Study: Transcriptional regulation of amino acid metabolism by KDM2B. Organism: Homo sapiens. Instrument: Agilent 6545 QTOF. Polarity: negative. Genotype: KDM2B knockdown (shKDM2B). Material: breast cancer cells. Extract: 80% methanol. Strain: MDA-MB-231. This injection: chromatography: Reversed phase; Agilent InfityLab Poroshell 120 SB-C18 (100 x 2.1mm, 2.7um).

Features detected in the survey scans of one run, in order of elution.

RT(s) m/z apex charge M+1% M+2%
1098 501.415 1.6e5 1 37 -
1098 613.429 7.1e4 - - -
1098 443.280 6.9e4 - - -
1098 612.432 6.1e4 - - -
1098 405.265 4.9e4 - - -
1098 657.436 4.4e4 1 48 -
1098 656.438 4.1e4 - - -
1098 611.434 3.5e4 - - -
1098 473.307 3.5e4 - - -
1098 491.387 1.0e5 - - -
1098 585.436 6.0e4 - - -
1098 385.011 4.9e4 - - -
1098 493.383 3.9e4 - - -
1098 200.997 3.8e4 - - -
1098 472.312 3.7e4 - - -
1099 329.270 1.1e5 - - -
1099 480.310 1.1e5 1 27 -
1099 345.282 9.8e4 - - -
1099 419.032 6.9e4 - - -
1099 442.284 6.0e4 - - -
1099 361.011 4.7e4 - - -
1100 413.222 4.0e4 - - -
1100 584.439 3.6e4 - - -
1100 492.389 3.5e4 - - -
1100 415.021 5.9e4 - - -
1100 403.021 4.4e4 - - -
1100 586.436 4.3e4 - - -
1101 337.029 9.2e4 - - -
1102 291.007 2.0e5 - - -
1102 163.039 9.0e4 - - -
1102 349.013 6.0e4 - - -
1102 417.017 3.9e4 - - -
1103 469.029 6.8e4 - - -
1103 429.036 4.1e4 - - -
1105 447.027 5.6e4 - - -
1105 283.000 4.6e4 - - -
1105 307.195 3.5e5 1 18 6
1105 185.006 7.2e4 - - -
1105 547.021 3.9e4 - - -
1106 241.010 2.2e5 - - -
1106 323.014 1.4e5 - - -
1106 437.023 6.9e4 - - -
1106 308.043 6.4e4 - - -
1106 435.008 4.0e4 - - -
1106 395.034 3.7e4 - - -
1107 365.024 5.2e4 - - -
1107 152.996 6.3e4 - - -
1107 495.028 3.8e4 - - -
1108 440.998 5.7e4 - - -
1108 451.038 5.6e4 - - -
1108 493.013 3.5e4 - - -
1109 269.006 6.3e4 - - -
1109 418.997 5.2e4 - - -
1109 315.028 4.7e4 - - -
1109 497.024 4.3e4 - - -
1109 355.020 1.2e5 - - -
1109 465.018 6.2e4 - - -
1109 413.025 4.9e4 - - -
1109 154.991 3.8e4 - - -
1110 192.928 7.2e4 - - -
1110 368.999 7.1e4 - - -
1110 301.012 6.7e4 - - -
1110 483.008 5.2e4 - - -
1110 451.003 5.0e4 - - -
1110 397.030 4.7e4 - - -
1110 257.006 4.4e4 - - -
1111 242.943 8.5e4 - - -
1111 513.018 4.5e4 - - -
1111 417.016 4.1e4 - - -
1111 393.018 3.8e4 - - -
1112 399.009 6.8e4 - - -
1112 299.016 6.7e4 - - -
1112 403.021 3.7e4 - - -
1113 226.994 2.4e5 - - -
1113 209.003 2.1e5 - - -
1113 351.009 8.5e4 - - -
1113 568.361 7.5e4 - - -
1113 481.013 3.7e4 - - -
1113 229.057 3.5e4 - - -
1113 245.066 2.9e5 - - -
1113 373.010 1.4e5 - - -
1113 381.231 8.9e4 1 22 -
1113 524.299 8.0e4 1 33 -
1113 183.006 3.5e4 - - -
1114 141.993 6.5e4 - - -
1114 376.985 3.5e4 - - -
1116 367.003 6.4e4 - - -
1116 289.073 2.7e5 - - -
1116 278.051 1.5e5 - - -
1116 170.986 7.8e4 - - -
1116 381.019 6.6e4 - - -
1116 160.027 6.4e4 - - -
1116 127.000 5.4e4 - - -
1116 186.046 3.6e4 - - -
1117 144.991 1.6e5 - - -
1117 162.042 9.6e4 - - -
1117 286.997 7.3e4 - - -
1118 194.988 2.1e5 - - -
1118 139.996 2.0e5 - - -
1118 180.988 9.0e4 - - -
1118 244.069 8.4e4 - - -
1118 146.030 7.8e4 - - -
1118 267.010 7.3e4 - - -
1118 360.072 4.6e4 - - -
1118 449.006 4.2e4 - - -
1118 264.037 3.1e5 - - -
1118 334.076 2.0e5 - - -
1118 92.994 1.6e5 - - -
1118 285.001 8.5e4 - - -
1118 419.032 5.2e4 - - -
1118 137.005 4.3e4 - - -
1120 265.032 2.7e5 - - -
1120 223.020 1.2e5 1 8 -
1120 288.077 1.0e5 - - -
1120 364.068 7.9e4 - - -
1120 110.974 7.7e4 - - -
1120 363.072 7.1e4 - - -
1120 384.994 4.3e4 - - -
1120 164.041 1.0e5 - - -
1121 116.999 3.5e5 - - -
1121 157.015 2.5e5 - - -
1121 165.037 2.1e5 - - -
1121 335.073 1.2e5 - - -
1121 295.060 1.2e5 - - -
1121 348.092 5.4e4 - - -
1121 417.000 4.6e4 - - -
1121 347.053 4.6e4 - - -
1121 416.060 4.2e4 - - -
1121 362.075 3.5e4 - - -
1122 250.057 3.5e5 - - -
1122 291.066 3.1e5 - - -
1122 202.018 2.7e5 - - -
1122 118.035 2.7e5 - - -
1122 149.023 2.4e5 - - -
1122 163.005 2.0e5 - - -
1122 318.068 1.9e5 - - -
1122 193.029 1.9e5 - - -
1122 294.064 1.8e5 - - -
1122 187.042 1.6e5 - - -
1122 144.032 1.3e5 - - -
1122 201.022 1.2e5 - - -
1122 292.031 9.3e4 - - -
1122 164.926 7.7e4 - - -
1122 463.022 5.0e4 - - -
1122 414.068 3.8e4 - - -
1123 207.046 1.8e5 - - -
1123 172.027 1.4e5 - - -
1123 345.061 8.5e4 - - -
1123 302.050 5.2e4 - - -
1123 239.033 4.3e4 - - -
1123 248.581 4.1e4 - - -
1123 192.033 2.0e5 - - -
1123 160.975 1.3e5 - - -
1123 317.007 8.1e4 - - -
1123 351.048 7.3e4 - - -
1123 308.043 6.5e4 - - -
1123 344.064 4.8e4 - - -
1123 229.057 4.0e4 - - -
1124 333.080 1.4e5 - - -
1124 208.045 5.0e4 - - -
1125 103.023 1.4e5 - - -
1125 129.020 1.0e5 - - -
1125 192.928 1.0e5 - - -
1125 296.617 6.2e4 - - -
1125 152.999 5.6e4 - - -
1125 365.063 4.0e4 - - -
1125 280.048 3.1e5 - - -
1125 230.054 2.8e5 - - -
1125 251.054 2.5e5 - - -
1125 293.069 9.7e4 - - -
1125 324.056 4.2e4 - - -
1125 371.057 4.1e4 - - -
1125 357.041 3.8e4 - - -
1126 251.969 8.0e4 - - -
1126 252.967 7.5e4 - - -
1126 137.005 4.3e4 - - -
1127 142.990 1.5e5 - - -
1127 348.059 5.7e4 - - -
1128 148.027 1.8e5 - - -
1128 146.011 5.2e4 - - -
1128 110.984 5.1e4 - - -
1128 134.864 4.3e4 - - -
1128 173.027 2.4e5 - - -
1128 168.835 1.2e5 - - -
1128 349.055 9.9e4 - - -
1128 172.829 8.5e4 - - -
1128 401.049 5.0e4 - - -
1129 178.017 3.1e5 - - -
1129 170.832 1.8e5 - - -
1129 332.041 1.3e5 - - -
1129 139.000 4.2e4 - - -
1130 237.038 3.6e5 - - -
1130 281.045 2.0e5 - - -
1130 279.053 1.5e5 - - -
1130 331.045 1.2e5 - - -
1130 303.056 9.9e4 - - -
1130 215.042 8.1e4 - - -
1130 317.072 5.0e4 - - -
1130 415.064 4.1e4 - - -
1130 346.057 1.0e5 - - -
